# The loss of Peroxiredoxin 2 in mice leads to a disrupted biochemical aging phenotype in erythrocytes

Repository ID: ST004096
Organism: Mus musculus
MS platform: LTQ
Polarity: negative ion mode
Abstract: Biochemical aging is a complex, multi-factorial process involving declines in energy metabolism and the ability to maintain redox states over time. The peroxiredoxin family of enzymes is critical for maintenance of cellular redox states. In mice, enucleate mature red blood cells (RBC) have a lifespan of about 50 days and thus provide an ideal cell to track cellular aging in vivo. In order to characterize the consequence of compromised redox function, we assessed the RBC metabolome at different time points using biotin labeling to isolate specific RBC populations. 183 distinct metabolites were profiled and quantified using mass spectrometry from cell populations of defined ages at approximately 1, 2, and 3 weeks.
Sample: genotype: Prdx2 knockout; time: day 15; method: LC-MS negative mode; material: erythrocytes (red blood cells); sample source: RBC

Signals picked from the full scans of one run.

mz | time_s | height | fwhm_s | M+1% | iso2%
251.8 | 240 | 1.0e3 | 3 | - | -
442.7 | 240 | 9.6e2 | 8 | - | -
413.5 | 240 | 9.1e2 | 5 | - | -
299.3 | 241 | 1.7e3 | 13 | - | -
226.2 | 241 | 1.4e3 | 2 | - | -
365.2 | 241 | 1.2e3 | 3 | - | -
377.2 | 241 | 1.2e3 | 3 | - | -
477.7 | 241 | 1.0e3 | 5 | - | -
420.4 | 241 | 9.8e2 | 5 | - | -
259.2 | 241 | 2.1e3 | 2 | - | -
302.9 | 241 | 1.5e3 | 3 | - | -
499.3 | 241 | 1.2e3 | 5 | - | -
446.3 | 241 | 8.9e2 | 4 | - | -
387.0 | 242 | 1.4e3 | 9 | - | -
456.0 | 242 | 1.2e3 | 3 | - | -
315.3 | 242 | 1.2e3 | 4 | - | -
472.8 | 242 | 1.1e3 | 2 | - | -
363.2 | 242 | 1.0e3 | 5 | - | -
519.1 | 242 | 9.2e2 | 4 | - | -
496.9 | 242 | 1.2e3 | 5 | - | -
379.2 | 242 | 1.0e3 | 4 | - | -
540.4 | 242 | 9.4e2 | 3 | - | -
418.5 | 243 | 5.2e3 | 5 | - | -
440.5 | 243 | 4.9e3 | 2 | - | -
215.2 | 243 | 3.7e3 | 3 | - | -
423.5 | 243 | 2.3e3 | 1 | - | -
506.9 | 243 | 1.8e3 | 4 | - | -
389.4 | 243 | 1.7e3 | 3 | - | -
311.5 | 243 | 1.6e3 | 2 | - | -
484.6 | 243 | 1.6e3 | 7 | - | -
357.8 | 243 | 1.6e3 | 3 | - | -
466.6 | 243 | 1.4e3 | 4 | - | -
463.4 | 243 | 1.3e3 | 3 | - | -
478.4 | 243 | 1.2e3 | 3 | - | -
321.5 | 243 | 1.2e3 | 3 | - | -
307.1 | 243 | 1.2e3 | 3 | - | -
414.7 | 243 | 1.2e3 | 5 | - | -
308.1 | 243 | 1.1e3 | 3 | - | -
482.4 | 243 | 1.1e3 | 5 | - | -
520.5 | 243 | 1.1e3 | 7 | - | -
